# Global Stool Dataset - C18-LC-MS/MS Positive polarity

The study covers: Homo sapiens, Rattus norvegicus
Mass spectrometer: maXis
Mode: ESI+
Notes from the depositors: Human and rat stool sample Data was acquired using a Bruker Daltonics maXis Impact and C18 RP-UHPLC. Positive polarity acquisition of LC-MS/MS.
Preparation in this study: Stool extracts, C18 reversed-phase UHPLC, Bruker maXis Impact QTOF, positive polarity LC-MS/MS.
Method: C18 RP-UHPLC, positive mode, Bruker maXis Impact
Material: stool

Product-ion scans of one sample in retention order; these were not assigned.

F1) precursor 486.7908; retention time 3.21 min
masses <- c(129.1018, 147.1123, 185.1646, 186.1236, 195.0762, 199.1801, 201.1233, 204.1339, 213.0862, 216.0979, 227.1747, 229.1176, 303.2021, 327.1300)
heights <- c(17, 21, 18, 26, 19, 100, 53, 49, 21, 48, 34, 49, 31, 21)

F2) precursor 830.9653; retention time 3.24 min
masses <- c(141.1017, 169.0963, 240.1331, 266.1494, 311.1706, 337.1867, 338.1894, 341.2172, 479.2599, 505.2758, 675.3801, 675.8824, 759.9273, 830.9661)
heights <- c(35, 77, 65, 36, 28, 100, 21, 58, 21, 28, 22, 20, 21, 20)

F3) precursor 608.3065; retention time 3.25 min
masses <- c(127.0863, 143.0809, 147.0769, 169.1328, 171.0746, 173.0920, 201.1236, 215.1384, 216.1416, 242.1505, 244.1674, 272.1592, 337.1846, 527.2769)
heights <- c(15, 14, 14, 12, 17, 13, 12, 100, 15, 14, 11, 21, 12, 11)

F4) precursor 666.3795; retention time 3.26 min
masses <- c(116.0717, 159.0883, 169.0940, 187.1060, 195.1110, 199.1057, 211.1445, 229.1539, 252.1354, 270.1434, 284.1601, 285.1610, 383.2297, 666.3769)
heights <- c(11, 9, 11, 46, 9, 8, 8, 9, 11, 12, 100, 17, 9, 20)

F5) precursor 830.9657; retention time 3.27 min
masses <- c(141.1010, 169.0967, 240.1344, 266.1490, 309.1918, 311.1696, 337.1863, 338.1892, 341.2172, 408.2220, 479.2588, 505.2758, 675.3821, 675.8841)
heights <- c(36, 100, 68, 42, 19, 36, 98, 20, 63, 19, 19, 23, 23, 22)

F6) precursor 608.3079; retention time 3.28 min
masses <- c(110.0717, 129.1035, 136.0741, 155.0785, 156.0745, 185.0912, 203.1043, 209.0945, 212.1410, 215.1384, 244.1246, 272.1621, 393.2057, 527.2783)
heights <- c(33, 50, 48, 40, 33, 40, 33, 39, 34, 100, 44, 34, 33, 38)

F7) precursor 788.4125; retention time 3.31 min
masses <- c(168.0672, 169.1316, 186.0867, 197.1287, 284.1579, 299.1696, 316.1849, 317.1917, 344.1956, 473.2373, 535.2466, 556.2207, 557.2328, 788.4185)
heights <- c(29, 27, 33, 51, 24, 44, 100, 27, 22, 30, 22, 52, 25, 67)

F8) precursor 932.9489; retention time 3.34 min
masses <- c(169.1317, 226.1176, 297.1924, 298.1960, 325.1859, 354.2132, 382.2050, 414.1964, 415.1994, 479.2577, 584.2664, 649.3294, 681.3185, 916.4540)
heights <- c(26, 27, 44, 16, 30, 14, 24, 100, 17, 20, 27, 22, 26, 16)

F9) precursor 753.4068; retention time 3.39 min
masses <- c(181.0956, 187.1056, 229.1534, 252.1311, 270.1406, 274.0899, 284.1580, 285.1616, 339.1611, 355.1906, 434.2337, 452.2477, 470.2567, 553.2930)
heights <- c(8, 19, 10, 14, 8, 9, 100, 14, 4, 5, 5, 11, 6, 8)

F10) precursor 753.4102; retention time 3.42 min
masses <- c(177.0530, 181.0948, 187.1064, 197.0436, 199.1043, 229.1533, 252.1343, 270.1439, 274.0901, 284.1587, 285.1616, 355.1943, 452.2495, 553.2949)
heights <- c(9, 6, 19, 7, 8, 14, 15, 7, 21, 100, 14, 8, 8, 12)

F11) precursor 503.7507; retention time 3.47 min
masses <- c(129.1012, 140.0706, 145.0618, 155.0809, 156.0780, 172.0730, 177.0534, 187.1087, 212.1276, 229.1167, 229.1564, 272.1252, 287.1521, 344.1738)
heights <- c(57, 54, 68, 47, 100, 47, 52, 55, 48, 50, 54, 72, 48, 47)

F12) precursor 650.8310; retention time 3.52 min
masses <- c(155.0824, 156.0108, 172.1080, 177.0558, 183.1492, 189.1259, 211.1441, 223.1056, 268.1294, 285.0204, 286.1742, 456.2418, 493.2398, 554.3032)
heights <- c(36, 75, 27, 27, 67, 28, 27, 33, 45, 100, 66, 26, 29, 24)
